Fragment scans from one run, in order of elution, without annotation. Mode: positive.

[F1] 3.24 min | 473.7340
strong (>30%): 110.071 120.079 129.101 132.079 142.067 147.075 159.090 170.059 186.121 214.117 275.122 355.175
medium (5-30%): 130.051 148.060 202.110 258.103 267.184 285.136

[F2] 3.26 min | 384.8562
strong (>30%): 110.068 129.104
medium (5-30%): 120.080 127.099 156.074 158.091 171.146 175.121 185.127 186.084 209.103 228.132 240.127 257.140 266.160 285.135 294.160 322.184

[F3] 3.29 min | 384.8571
strong (>30%): 110.070 111.075 129.101 156.075 171.148 181.104 186.089 209.105 228.134 257.125 284.171 355.204
medium (5-30%): 129.065 157.096 183.109 199.144 285.170 299.165

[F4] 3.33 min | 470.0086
strong (>30%): 110.071 120.080 129.102 136.076 166.060 169.132 173.128 234.119 294.182
medium (5-30%): 152.081 157.062 174.130 175.072 192.077 266.170 338.998 348.168 408.223

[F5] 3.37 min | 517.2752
strong (>30%): 102.053 120.081 129.102 187.108 217.133 229.132 263.139 293.158 299.170 311.175 425.222 496.299 517.271
medium (5-30%): 110.071 144.064 227.106 271.143 473.758

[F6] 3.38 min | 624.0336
strong (>30%): 622.029
medium (5-30%): 477.988 540.005
weak (<5%): 289.944 290.927 331.953 351.957 393.970 413.976 415.971 455.985 475.993 541.005 558.015 624.034

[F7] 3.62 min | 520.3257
strong (>30%): 133.084 177.109
medium (5-30%): 129.102 131.067 134.089 175.093 178.114 221.136 265.160 322.955 415.255 459.274 503.299
weak (<5%): 155.076 271.128 283.169 504.300 520.328

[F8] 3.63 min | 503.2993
strong (>30%): 110.069 133.083 177.109 209.137 212.099 467.181
medium (5-30%): 132.099 134.084 136.074 157.092 159.083 164.115 210.140 237.129 238.113 330.123 351.194 352.158

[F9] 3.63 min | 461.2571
strong (>30%): 129.100 159.088 185.162
medium (5-30%): 130.063 130.102 141.100 157.094 169.094 173.125 175.104 185.089 186.121 186.166 216.095 226.114 238.114 284.120 371.150

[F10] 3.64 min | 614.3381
strong (>30%): 129.099 159.089 185.162 213.156
medium (5-30%): 110.069 120.078 130.100 157.092 173.124 186.122 226.112 228.166 256.122 269.123 300.183 412.209 413.235 600.283

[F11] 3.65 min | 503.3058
strong (>30%): 133.085 177.112
medium (5-30%): 110.071 129.101 132.099 134.088 167.079 175.093 188.074 192.116 209.138 212.103 237.133 238.118 239.144 311.137 467.189 468.188

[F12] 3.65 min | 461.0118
strong (>30%): 129.102
medium (5-30%): 110.070 120.081 130.063 136.073 141.103 153.102 159.090 178.088 183.148 185.162 186.123 193.134 216.096 244.129 258.125 284.128 349.698

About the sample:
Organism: Homo sapiens
Acquired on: maXis
Preparation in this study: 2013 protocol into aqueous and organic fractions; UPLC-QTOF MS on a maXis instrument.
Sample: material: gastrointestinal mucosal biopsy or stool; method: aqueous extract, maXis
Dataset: Human dataset
Tags: Human, Gastrointestinal tract
Repository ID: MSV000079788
